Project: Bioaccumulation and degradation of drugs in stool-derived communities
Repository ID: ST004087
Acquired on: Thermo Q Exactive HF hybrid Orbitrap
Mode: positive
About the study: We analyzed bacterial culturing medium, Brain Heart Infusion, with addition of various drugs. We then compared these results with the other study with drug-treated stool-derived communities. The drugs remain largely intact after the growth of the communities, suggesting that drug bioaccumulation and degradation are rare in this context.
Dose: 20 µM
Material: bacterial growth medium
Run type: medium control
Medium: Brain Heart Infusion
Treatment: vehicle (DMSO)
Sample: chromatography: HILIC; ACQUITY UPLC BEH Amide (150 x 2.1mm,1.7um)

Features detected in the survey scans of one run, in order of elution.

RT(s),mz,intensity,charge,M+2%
162,271.129,1.7e6,-,-
162,280.202,1.6e6,-,-
162,233.150,1.5e6,-,-
162,276.138,1.0e6,-,-
162,382.245,9.9e5,-,-
162,491.283,7.6e5,-,-
162,212.103,7.1e5,-,-
162,565.262,5.8e5,-,-
162,242.114,5.0e5,-,-
162,61.536,4.8e5,-,-
162,372.188,4.7e5,-,-
162,61.536,4.0e5,-,-
162,437.203,4.7e6,1,-
162,497.272,4.2e6,1,-
162,290.171,4.0e6,-,-
162,423.198,2.2e6,-,-
162,374.203,1.5e6,-,-
162,118.061,1.4e6,-,-
162,363.151,9.6e5,-,-
162,527.281,9.2e5,-,-
162,472.240,7.4e5,-,-
162,415.219,7.3e5,-,-
162,199.108,5.9e5,-,-
162,273.144,5.7e5,-,-
162,459.245,5.6e5,-,-
162,857.425,5.3e5,-,-
162,563.303,5.0e5,-,-
162,239.114,4.2e5,-,-
162,614.840,3.7e5,-,-
162,459.185,3.5e5,-,-
162,126.055,3.4e5,-,-
162,215.139,3.3e5,-,-
162,528.230,3.2e6,1,-
162,83.061,2.6e6,-,-
162,375.188,2.0e6,-,-
162,362.192,1.6e6,-,-
162,84.045,1.4e6,-,-
162,635.283,1.2e6,-,-
162,530.295,1.0e6,-,-
162,67.289,8.6e5,-,-
162,492.266,7.4e5,-,-
162,508.239,7.3e5,1,-
162,462.256,7.3e5,-,-
162,391.219,6.8e5,-,-
162,418.230,6.8e5,-,-
162,671.350,6.8e5,-,-
162,385.208,6.4e5,-,-
162,460.240,6.3e5,-,-
162,67.291,6.0e5,-,-
162,432.246,5.7e5,-,-
162,148.060,5.3e5,-,-
162,425.251,5.2e5,-,-
162,338.146,4.9e5,-,-
162,328.694,4.7e5,-,-
162,485.272,4.5e5,-,-
162,130.063,4.2e5,-,-
162,210.043,3.8e5,-,-
162,586.320,3.5e5,-,-
162,616.332,3.4e5,-,-
163,315.166,4.0e6,1,-
163,755.394,3.8e6,1,10
163,214.119,2.2e6,-,-
163,278.117,1.9e6,-,-
163,373.256,1.1e6,-,-
163,646.341,1.1e6,-,-
163,244.165,9.9e5,-,-
163,121.063,9.7e5,-,-
163,892.447,8.6e5,2,-
163,419.214,7.7e5,-,-
163,377.203,7.6e5,-,-
163,360.188,7.3e5,-,-
163,143.082,6.6e5,-,-
163,206.102,6.1e5,-,-
163,251.114,5.8e5,-,-
163,404.214,5.3e5,-,-
163,484.325,5.2e5,-,-
163,672.355,5.1e5,-,-
163,443.225,5.1e5,-,-
163,399.224,5.0e5,-,-
163,503.282,4.8e5,-,-
163,330.166,4.6e5,-,-
163,89.060,3.6e5,-,-
163,337.150,3.6e5,-,-
163,276.155,4.8e6,1,-
163,466.227,3.8e6,1,-
163,348.177,3.7e6,1,-
163,184.072,2.9e6,-,-
163,456.318,2.7e6,1,-
163,333.177,1.9e6,1,-
163,381.187,1.8e6,-,-
163,311.124,1.8e6,-,-
163,545.236,1.3e6,-,-
163,288.156,1.2e6,-,-
163,513.340,1.1e6,-,-
163,296.124,1.1e6,-,-
163,529.298,1.0e6,-,-
163,368.230,1.0e6,-,-
163,879.456,9.2e5,1,-
163,665.314,8.6e5,-,-
163,506.235,8.4e5,-,-
163,170.165,8.1e5,-,-
163,344.134,7.2e5,-,-
163,419.243,7.0e5,-,-
163,393.178,6.6e5,-,-
163,274.152,6.4e5,-,-
163,336.179,6.2e5,-,-
163,606.298,5.9e5,-,-
163,451.266,5.4e5,-,-
163,369.176,4.7e5,-,-
163,381.723,4.3e5,-,-
163,98.060,4.1e5,-,-
163,259.141,4.0e5,-,-
163,111.060,4.0e5,-,-
163,490.251,3.9e5,-,-
163,344.201,3.9e5,-,-
163,513.304,3.7e5,-,-
163,448.240,3.7e5,-,-
163,777.374,3.6e5,-,-
163,465.166,3.3e5,-,-
164,304.150,4.6e6,1,-
164,257.161,4.6e6,1,-
164,244.094,4.4e6,1,-
164,431.214,1.8e6,-,-
164,422.214,1.4e6,1,-
164,359.193,1.3e6,-,-
164,337.161,1.2e6,-,-
164,515.283,7.6e5,-,-
164,421.256,7.0e5,-,-
164,297.108,6.9e5,-,-
164,474.256,6.4e5,-,-
164,290.135,5.6e5,-,-
164,438.235,5.1e5,-,-
164,260.124,4.7e5,-,-
164,461.224,4.3e5,-,-
164,382.161,3.6e5,-,-
164,571.309,2.0e6,1,-
164,488.288,1.7e6,1,-
164,662.326,1.6e6,1,-
164,134.081,1.4e6,-,-
164,95.061,1.4e6,-,-
164,284.197,9.6e5,-,-
164,471.257,8.6e5,-,-
164,409.219,7.0e5,-,-
164,152.057,7.0e5,-,-
164,835.418,6.2e5,-,-
164,413.203,5.6e5,-,-
164,609.228,5.6e5,-,-
164,269.124,4.4e5,-,-
164,188.092,3.9e5,-,-
164,354.214,3.8e5,-,-
164,352.199,3.6e5,-,-
164,608.296,3.4e5,-,-
164,430.230,4.1e6,1,-
164,390.187,3.2e6,1,-
164,244.647,2.4e6,2,-
164,528.266,2.1e6,1,-
164,450.256,1.6e6,-,-
164,868.405,1.1e6,-,-
164,458.225,1.1e6,-,-
164,282.181,8.4e5,-,-
164,386.204,7.7e5,-,-
164,387.151,6.8e5,-,-
164,235.119,5.0e5,-,-
165,357.177,3.6e6,1,-
165,110.072,2.5e6,-,-
165,91.552,2.4e6,-,-
165,212.176,2.0e6,-,-
165,91.554,1.8e6,-,-
165,251.150,1.6e6,-,-
165,416.287,1.5e6,1,-
165,129.102,1.5e6,-,-
165,345.177,1.3e6,-,-
165,559.328,1.2e6,1,-
165,516.266,9.5e5,-,-
165,393.250,9.2e5,-,-
165,158.118,8.5e5,-,-
165,385.256,8.4e5,-,-
165,338.135,6.1e5,-,-
165,224.113,5.4e5,-,-
165,406.182,5.2e5,-,-
165,234.124,4.8e5,-,-
165,567.275,4.6e5,-,-
165,166.062,4.6e5,-,-
165,424.193,4.2e5,-,-
165,91.803,3.9e5,-,-
165,388.195,3.7e5,-,-
165,229.155,3.6e5,-,-
165,310.140,3.0e6,-,-
165,595.320,2.0e6,1,-
165,157.097,1.9e6,-,-
165,478.230,1.4e6,-,-
165,543.277,1.4e6,1,-
165,316.151,1.2e6,-,-
165,275.135,1.0e6,-,-
165,64.702,9.1e5,-,-
165,218.114,8.8e5,-,-
165,474.329,8.5e5,-,-
165,322.143,8.4e5,-,-
165,328.198,8.2e5,-,-
165,284.122,8.1e5,-,-
165,430.303,7.9e5,-,-
165,638.424,6.7e5,-,-
165,279.145,6.6e5,-,-
165,227.139,5.7e5,-,-
165,291.666,5.1e5,-,-
165,288.167,5.0e5,-,-
165,64.703,5.0e5,-,-
165,223.155,4.7e5,-,-
165,145.579,4.7e5,-,-
165,661.286,4.7e5,-,-
165,502.323,4.6e5,-,-
165,377.222,4.2e5,-,-
165,240.171,4.1e5,-,-
165,654.862,4.0e5,2,-
165,407.214,3.9e5,-,-
165,302.146,3.5e5,-,-
166,359.265,4.5e6,1,-
166,573.315,2.7e6,1,-
166,231.111,1.8e6,-,-
166,263.114,1.4e6,-,-
166,375.239,1.2e6,-,-
166,361.208,1.2e6,-,-
166,659.336,1.0e6,-,-
166,179.129,8.7e5,-,-
166,562.273,8.2e5,-,-
166,674.299,6.6e5,-,-
166,295.250,6.4e5,-,-
166,265.130,6.0e5,-,-
166,253.129,5.5e5,-,-
166,484.267,5.5e5,2,-
166,458.309,5.1e5,-,-
166,242.125,4.6e5,-,-
166,280.167,4.3e5,-,-
166,476.263,4.1e5,-,-
166,557.293,4.0e5,-,-
166,447.209,3.7e5,-,-
166,374.689,4.5e6,2,-
166,142.098,3.4e6,-,-
166,437.251,3.3e6,1,-
166,345.250,2.4e6,1,-
166,360.150,2.4e6,-,-
166,687.333,1.5e6,2,-
166,193.132,8.2e5,-,-
166,761.383,3.3e5,-,-
166,149.027,4.6e6,-,-
166,336.228,3.9e6,1,-
166,368.230,3.4e6,-,-
166,253.093,2.3e6,-,-
166,383.204,2.3e6,-,-
166,422.250,2.1e6,-,-
166,357.250,2.0e6,-,-
166,233.150,2.0e6,-,-
166,653.362,1.9e6,-,-
166,357.188,1.8e6,-,-
166,188.035,1.7e6,-,-
166,557.366,1.6e6,1,-
166,722.318,1.5e6,1,-
166,446.225,1.5e6,-,-
166,287.117,1.3e6,-,-
166,304.162,1.2e6,-,-
166,432.208,1.2e6,-,-
166,180.087,9.2e5,-,-
166,718.362,7.8e5,-,-
166,499.258,7.5e5,-,-
166,454.193,7.2e5,-,-
166,274.176,6.1e5,-,-
166,429.731,6.0e5,-,-
166,319.716,5.5e5,-,-
166,647.324,5.4e5,-,-
166,125.071,4.1e5,-,-
166,363.187,3.9e5,-,-
166,448.256,3.7e5,-,-
166,85.076,3.6e5,-,-
167,376.172,3.5e6,1,-
167,364.162,2.4e6,-,-
167,274.092,2.0e6,-,-
167,231.098,1.9e6,-,-
167,502.251,1.6e6,1,-
167,303.145,9.0e5,-,-
167,408.198,8.8e5,-,-
167,334.144,7.4e5,-,-
167,409.182,5.2e5,-,-
167,129.139,4.9e5,-,-
167,368.146,4.6e5,-,-
167,81.017,3.8e5,-,-
167,230.186,4.1e6,-,-
167,340.198,3.7e6,1,-
167,656.380,3.1e6,1,-
167,361.198,1.2e6,-,-
167,623.316,7.7e5,-,-
167,433.193,7.6e5,-,-
167,442.277,6.0e5,-,-
167,241.130,5.4e5,-,-
168,389.203,3.1e6,-,-
168,125.000,2.6e6,-,-
168,263.106,2.6e6,1,-
168,545.307,2.3e6,1,-
168,252.171,2.1e6,-,-
168,118.065,2.1e6,-,-
168,519.229,2.1e6,1,-
168,198.124,1.8e6,-,-
168,64.778,1.4e6,-,-
168,265.085,1.4e6,-,-
168,423.260,1.3e6,-,-
168,64.779,9.6e5,-,-
168,327.166,7.9e5,-,-
168,358.253,4.3e5,-,-
168,476.235,3.8e5,-,-
168,184.073,3.5e6,-,-
168,328.694,1.8e6,2,-
168,256.953,1.5e6,-,-
168,551.285,1.4e6,-,-
168,573.289,1.0e6,-,-
168,390.753,9.1e5,-,-
168,467.262,9.1e5,-,-
168,424.219,7.9e5,-,-
168,333.166,7.2e5,-,-
168,98.985,6.8e5,-,-
168,523.227,6.4e5,-,-
168,430.278,6.1e5,-,-
168,449.224,5.2e5,-,-
168,303.155,4.7e5,-,-
168,270.164,4.0e6,-,-
168,109.069,3.3e6,-,-
168,477.220,1.9e6,-,-
168,329.182,1.6e6,-,-
168,259.275,1.5e6,-,-
168,83.061,1.5e6,-,-
168,608.296,1.0e6,-,-
168,780.498,9.3e5,-,-
168,239.139,8.4e5,-,-
168,440.225,8.3e5,-,-
168,394.128,7.7e5,-,-
168,423.236,7.5e5,-,-
168,650.366,7.5e5,-,-
168,460.313,6.3e5,-,-
168,136.062,5.9e5,-,-
168,456.293,5.3e5,-,-
169,333.192,3.0e6,-,-
169,325.043,1.5e6,-,-
169,292.150,9.8e5,-,-
169,61.032,9.4e5,-,-
169,226.155,8.6e5,-,-
169,206.721,7.8e5,-,-
169,342.070,7.8e5,-,-
169,61.033,7.1e5,-,-
169,296.161,5.7e5,-,-
169,72.051,5.3e5,-,-
169,319.140,2.8e6,-,-
169,588.299,1.9e6,-,-
169,398.204,1.7e6,-,-
169,192.087,1.6e6,-,-
169,274.140,1.6e6,-,-
169,227.103,1.5e6,-,-
169,199.083,1.3e6,-,-
169,606.262,1.0e6,-,-
169,245.126,8.9e5,-,-
169,366.730,8.7e5,-,-
169,660.320,7.4e5,-,-
169,72.050,7.1e5,-,-
169,65.050,7.0e5,-,-
169,98.024,6.5e5,-,-
169,297.108,6.4e5,-,-
169,415.227,5.7e5,-,-
169,248.113,5.7e5,-,-
169,63.203,5.6e5,-,-
169,243.170,5.1e5,-,-
169,579.829,4.2e5,-,-
169,63.259,3.3e5,-,-
169,631.323,4.7e6,1,-
169,362.156,2.9e6,-,-
169,385.129,2.6e6,-,-
169,151.079,2.6e6,-,-
169,302.135,1.7e6,-,-
169,453.246,1.6e6,-,-
169,248.124,1.6e6,-,-
169,436.240,1.5e6,-,-
169,387.199,1.1e6,-,-
169,134.058,9.2e5,-,-
169,65.049,9.0e5,-,-
169,299.100,8.9e5,-,-
169,531.277,8.5e5,-,-
169,131.034,8.1e5,-,-
169,359.156,7.8e5,-,-
169,74.024,7.3e5,-,-
169,155.043,7.3e5,-,-
169,239.150,7.0e5,-,-
169,346.161,7.0e5,-,-
169,150.076,7.0e5,-,-
169,70.029,6.7e5,-,-
169,85.029,6.7e5,-,-
169,504.230,6.6e5,-,-
169,599.856,5.8e5,-,-
169,367.171,5.7e5,-,-
169,63.204,4.0e5,-,-
169,114.066,3.8e5,-,-
169,114.055,3.3e5,-,-
170,188.176,4.2e6,-,-
170,389.251,3.2e6,-,-
170,201.087,2.7e6,-,-
